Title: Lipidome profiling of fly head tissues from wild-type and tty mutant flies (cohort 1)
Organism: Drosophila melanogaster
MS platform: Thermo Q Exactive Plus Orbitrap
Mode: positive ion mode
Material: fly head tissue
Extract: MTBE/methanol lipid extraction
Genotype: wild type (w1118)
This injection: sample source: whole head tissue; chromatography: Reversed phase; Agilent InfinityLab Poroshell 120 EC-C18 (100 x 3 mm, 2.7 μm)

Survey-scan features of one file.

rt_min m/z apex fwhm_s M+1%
14.41 651.539 9.0e5 10 16
14.47 758.606 2.0e7 9 47
14.47 594.582 4.2e6 8 41
14.47 774.601 3.1e6 9 46
14.47 586.541 1.5e6 8 40
14.47 576.572 9.9e5 6 39
14.47 371.316 9.4e5 79 -
14.47 756.635 5.6e5 10 59
14.47 612.557 2.8e7 9 41
14.47 313.274 1.4e6 8 21
14.47 617.512 1.1e6 8 43
14.47 600.520 1.1e6 5 33
14.47 640.588 9.9e5 7 45
14.47 624.556 9.5e5 14 38
14.47 595.530 6.7e5 9 43
14.47 425.342 5.6e5 10 34
14.47 406.280 5.5e5 23 22
14.51 577.520 1.5e6 10 38
14.52 626.536 1.4e7 9 40
14.52 339.290 1.5e6 11 21
14.52 782.651 8.0e5 11 43
14.56 638.572 4.6e6 10 -
14.56 906.260 1.1e6 10 87
14.56 734.607 8.0e5 10 53
14.56 654.567 7.9e5 9 -
14.56 696.614 7.0e5 10 38
14.59 639.576 2.1e6 10 -
14.59 626.572 1.4e6 11 41
14.60 747.476 6.4e5 10 -
14.63 652.551 4.7e6 10 45
14.63 760.622 2.2e6 10 49
14.63 746.473 1.1e6 10 -
14.66 700.552 5.5e5 9 49
14.71 548.504 3.2e6 10 40
14.71 640.552 7.8e5 10 -
14.71 678.567 6.4e5 9 53
14.74 784.667 7.7e5 10 45
14.74 614.573 7.4e5 10 49
14.74 628.552 6.8e5 11 39
14.74 599.504 6.2e5 19 42
14.79 640.588 1.1e6 10 41
14.82 654.567 9.9e6 9 43
14.90 680.583 1.9e6 8 45
14.91 668.583 1.3e6 11 49
14.91 850.535 8.1e5 7 65
14.99 656.583 7.8e6 9 44
14.99 706.599 7.9e5 11 -
14.99 707.600 6.9e5 10 33
14.99 425.342 5.9e5 10 31
15.02 694.598 1.4e6 10 47
15.02 710.630 5.8e5 6 -
15.08 682.599 1.3e7 10 45
15.08 670.599 1.9e6 9 45
15.08 766.692 7.4e5 11 57
15.08 752.677 7.4e5 10 52
15.09 720.614 7.8e5 10 50
15.15 708.614 1.0e7 9 49
15.17 696.614 4.8e6 9 45
15.17 712.646 1.0e6 4 59
15.22 744.592 9.2e5 7 51
15.23 684.614 5.8e7 6 46
15.23 768.708 5.6e6 4 50
15.23 734.629 5.2e6 7 49
15.23 722.629 4.9e6 4 51
15.23 754.692 4.0e6 4 54
15.23 738.661 1.2e6 4 67
15.23 760.645 1.2e6 8 50
15.23 439.378 9.4e5 6 28
15.23 689.569 8.8e5 6 46
15.23 792.708 6.2e5 11 68
15.32 710.630 7.7e7 8 48
15.32 736.645 5.2e7 8 51
15.32 698.630 1.0e7 6 45
15.32 794.723 6.6e6 5 52
15.32 780.707 4.5e6 8 59
15.32 820.739 3.2e6 10 58
15.32 806.723 2.6e6 7 54
15.32 748.644 2.3e6 6 54
15.32 715.584 1.1e6 8 -
15.32 739.654 1.1e6 4 19
15.32 764.676 1.0e6 3 -
15.32 741.600 7.2e5 6 64
15.41 762.660 1.5e7 9 56
15.41 724.645 9.8e6 10 51
15.42 741.680 8.0e5 4 -
15.42 832.739 6.0e5 11 60
15.43 712.645 9.8e7 8 48
15.43 467.410 2.2e6 9 35
15.45 796.739 1.2e7 7 54
15.45 782.723 7.7e6 7 56
15.45 750.660 6.9e6 10 53
15.45 788.676 4.6e6 9 60
15.45 717.600 9.3e5 7 50
15.45 810.746 9.0e5 7 -
15.45 767.695 8.6e5 6 -
15.45 846.754 7.5e5 9 67
15.56 738.661 1.4e8 8 50
15.56 764.676 1.2e8 3 53
15.56 726.661 1.4e7 4 51
15.56 822.754 1.3e7 8 59
